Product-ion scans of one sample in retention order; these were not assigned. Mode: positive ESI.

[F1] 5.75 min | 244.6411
{"data": [[206.116,4],[224.128,29],[233.133,71],[242.138,100]]}

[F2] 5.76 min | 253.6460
{"data": [[77.038,15],[107.088,12],[131.087,18],[133.086,16],[176.080,13],[195.141,15],[215.122,18],[224.126,13],[224.822,13],[225.131,12],[225.156,14],[228.244,14],[229.803,19],[233.133,36],[234.117,23],[235.122,15],[242.138,100],[251.144,43]]}

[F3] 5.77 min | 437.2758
{"data": [[131.088,9],[183.115,6],[218.969,6],[355.266,100],[356.275,22],[357.245,6],[373.270,9],[400.233,11],[407.200,9],[408.188,6],[409.184,12],[410.189,21],[427.194,21],[428.189,8],[428.773,9],[429.235,8],[435.308,9],[437.280,7]]}

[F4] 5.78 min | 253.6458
{"data": [[84.087,7],[97.067,9],[118.055,8],[157.015,9],[163.115,11],[186.142,8],[187.982,11],[224.156,7],[225.875,12],[232.116,12],[233.032,10],[233.130,49],[237.138,7],[239.155,7],[242.138,100],[243.141,13],[249.065,10],[251.149,22]]}

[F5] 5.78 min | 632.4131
{"data": [[355.265,100],[356.268,22],[357.273,5],[373.275,30],[374.281,9],[393.216,7],[411.221,17],[412.226,5],[429.235,20],[437.276,6],[447.242,31],[448.247,8],[465.255,63],[466.255,12],[483.263,16],[623.406,18],[623.914,14],[632.412,54]]}

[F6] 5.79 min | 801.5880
{"data": [[213.166,4],[245.157,4],[337.251,4],[355.266,100],[356.269,24],[357.271,4],[373.276,64],[374.283,17],[391.287,12],[392.293,3],[801.584,3]]}

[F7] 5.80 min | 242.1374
{"data": [[89.066,4],[153.030,5],[162.872,4],[169.069,9],[170.079,12],[171.089,4],[183.111,4],[186.143,4],[196.103,6],[197.110,8],[197.974,4],[205.101,4],[206.119,10],[215.124,19],[224.128,70],[230.133,4],[233.132,80],[242.136,100]]}

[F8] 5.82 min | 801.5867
{"data": [[213.165,4],[245.153,3],[337.256,3],[355.267,100],[356.268,24],[373.275,60],[374.279,15],[391.287,12],[392.289,4]]}

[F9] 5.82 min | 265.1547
{"data": [[81.067,3],[144.095,3],[156.092,3],[183.089,3],[197.106,7],[206.115,12],[215.122,13],[224.128,25],[225.130,6],[233.133,80],[236.131,4],[242.137,100],[243.140,6],[244.139,4],[251.148,8],[254.148,5]]}

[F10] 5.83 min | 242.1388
{"data": [[79.054,3],[105.071,5],[109.106,3],[139.050,3],[162.074,4],[162.140,4],[170.083,6],[174.100,3],[179.079,3],[197.105,5],[206.117,5],[209.118,4],[215.124,10],[224.128,35],[233.131,57],[236.855,3],[237.073,4],[242.136,100]]}

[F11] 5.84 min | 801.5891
{"data": [[159.119,3],[199.150,3],[213.169,5],[245.155,7],[247.169,3],[337.255,6],[355.266,100],[356.268,22],[373.276,72],[374.280,19],[391.288,14],[392.288,4],[801.590,4]]}

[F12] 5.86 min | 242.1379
{"data": [[107.089,16],[128.074,10],[139.013,9],[143.059,9],[149.131,9],[175.086,9],[181.057,9],[191.106,13],[193.103,10],[199.156,10],[211.119,8],[215.120,12],[215.151,8],[224.127,24],[224.235,11],[233.084,15],[233.133,100],[242.140,88]]}

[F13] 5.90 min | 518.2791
{"data": [[124.039,12],[125.043,8],[180.102,19],[343.201,10],[395.229,19],[396.223,8],[413.237,45],[431.249,68],[432.252,20],[449.261,100],[450.262,27],[467.267,93],[468.271,34],[477.267,29],[478.277,11],[495.268,70],[496.267,14],[518.281,11]]}

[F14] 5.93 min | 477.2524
{"data": [[163.119,3],[174.098,5],[209.136,4],[259.131,4],[395.231,7],[413.241,16],[414.240,4],[428.299,7],[431.251,31],[432.250,10],[449.258,100],[450.260,26],[451.265,8],[467.265,7],[468.268,6],[474.377,4],[475.258,4],[477.252,18]]}

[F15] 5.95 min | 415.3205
{"data": [[81.069,18],[93.069,13],[119.087,15],[121.100,29],[147.119,18],[159.116,20],[161.134,18],[173.135,30],[187.156,15],[189.127,17],[199.154,17],[213.162,20],[357.286,100],[358.272,36],[395.300,17],[397.312,54],[398.302,13],[413.307,27]]}

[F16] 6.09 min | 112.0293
{"data": [[84.016,28],[88.001,17],[99.019,11],[100.015,13],[112.030,100]]}

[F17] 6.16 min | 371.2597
{"data": [[135.119,16],[159.116,14],[172.038,10],[185.137,10],[199.153,15],[209.067,10],[211.151,20],[301.213,13],[311.191,15],[312.195,18],[326.688,14],[329.258,12],[337.251,13],[353.255,55],[355.260,51],[357.285,11],[369.287,38],[371.262,100]]}

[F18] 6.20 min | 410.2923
{"data": [[79.054,14],[93.059,12],[133.106,19],[159.121,12],[173.104,12],[189.167,34],[204.175,9],[222.158,12],[247.170,13],[339.220,10],[355.264,16],[357.280,37],[358.277,14],[363.249,12],[374.287,12],[381.762,10],[391.282,17],[410.296,100]]}

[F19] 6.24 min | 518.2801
{"data": [[319.233,4],[395.230,7],[413.240,34],[414.244,13],[431.249,34],[431.722,4],[432.254,16],[443.212,4],[447.253,5],[449.257,49],[450.255,7],[467.268,38],[468.238,5],[469.258,7],[495.263,100],[496.265,16],[515.326,10],[515.372,9]]}

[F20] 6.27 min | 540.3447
{"data": [[132.100,7],[133.097,7],[142.028,100],[143.027,7],[147.120,8],[149.135,9],[151.005,5],[175.153,7],[286.333,5],[324.689,5],[372.230,5],[399.331,16],[400.332,8],[410.772,6],[498.488,9],[504.313,11],[506.330,5],[540.352,10]]}

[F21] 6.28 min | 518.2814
{"data": [[85.030,21],[367.280,16],[395.223,15],[411.222,21],[413.235,64],[431.252,30],[432.254,34],[448.263,19],[449.262,51],[465.255,35],[467.270,48],[468.272,16],[469.295,21],[493.248,23],[495.264,100],[496.269,33],[515.285,31],[515.343,16]]}

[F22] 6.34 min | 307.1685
{"data": [[123.119,21],[135.115,14],[165.167,12],[209.070,11],[211.042,11],[215.124,26],[223.055,14],[244.148,11],[245.193,16],[252.135,11],[253.152,18],[261.146,16],[262.150,14],[270.154,100],[271.160,17],[289.205,31],[300.183,12],[305.292,21]]}

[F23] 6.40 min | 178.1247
{"data": [[100.074,6],[119.008,13],[119.053,7],[120.053,10],[121.015,10],[131.005,16],[149.006,5],[178.126,100]]}

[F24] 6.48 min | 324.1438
{"data": [[108.089,12],[123.118,53],[129.070,19],[151.115,15],[155.031,49],[178.055,13],[191.023,13],[222.066,15],[250.099,12],[257.897,13],[269.128,15],[277.145,66],[279.125,13],[284.344,13],[294.679,12],[308.212,14],[314.143,16],[324.144,100]]}

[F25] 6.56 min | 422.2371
{"data": [[81.071,20],[140.091,19],[151.024,31],[154.058,16],[161.135,31],[165.094,19],[169.029,23],[185.140,21],[222.170,22],[301.235,17],[345.168,16],[370.193,17],[379.708,17],[384.309,23],[387.214,17],[414.663,17],[420.181,19],[422.239,100]]}

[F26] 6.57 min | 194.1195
{"data": [[112.114,9],[135.047,58],[149.137,14],[156.064,11],[167.071,12],[167.957,15],[170.085,19],[194.121,100]]}

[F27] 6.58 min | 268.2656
{"data": [[97.099,10],[109.101,7],[130.981,7],[136.086,7],[140.985,7],[156.067,8],[208.057,9],[212.132,10],[216.110,9],[227.093,10],[231.007,10],[237.148,7],[238.261,9],[245.095,7],[248.899,7],[251.265,8],[258.155,8],[268.267,100]]}

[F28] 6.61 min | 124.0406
{"data": [[78.035,2],[96.041,2],[124.041,100]]}

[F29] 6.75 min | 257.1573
{"data": [[81.070,11],[95.084,10],[109.103,9],[121.103,15],[135.118,9],[144.065,9],[157.069,9],[170.079,27],[175.155,9],[176.074,8],[207.125,9],[216.128,39],[225.135,100],[234.141,85],[237.145,23],[243.150,22],[246.148,42],[255.162,10]]}

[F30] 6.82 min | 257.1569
{"data": [[81.069,16],[93.071,12],[135.117,8],[144.064,9],[170.078,9],[171.090,10],[184.097,14],[216.130,15],[217.081,8],[225.136,78],[234.142,100],[235.146,14],[237.145,23],[243.141,8],[246.151,40],[253.112,9],[255.151,11],[257.156,8]]}

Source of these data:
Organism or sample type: Mus musculus
Instrument: maXis
Preparation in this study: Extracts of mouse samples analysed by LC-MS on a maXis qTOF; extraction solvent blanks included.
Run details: model: MUP-uPA; genotype: Cd8a knockout
Data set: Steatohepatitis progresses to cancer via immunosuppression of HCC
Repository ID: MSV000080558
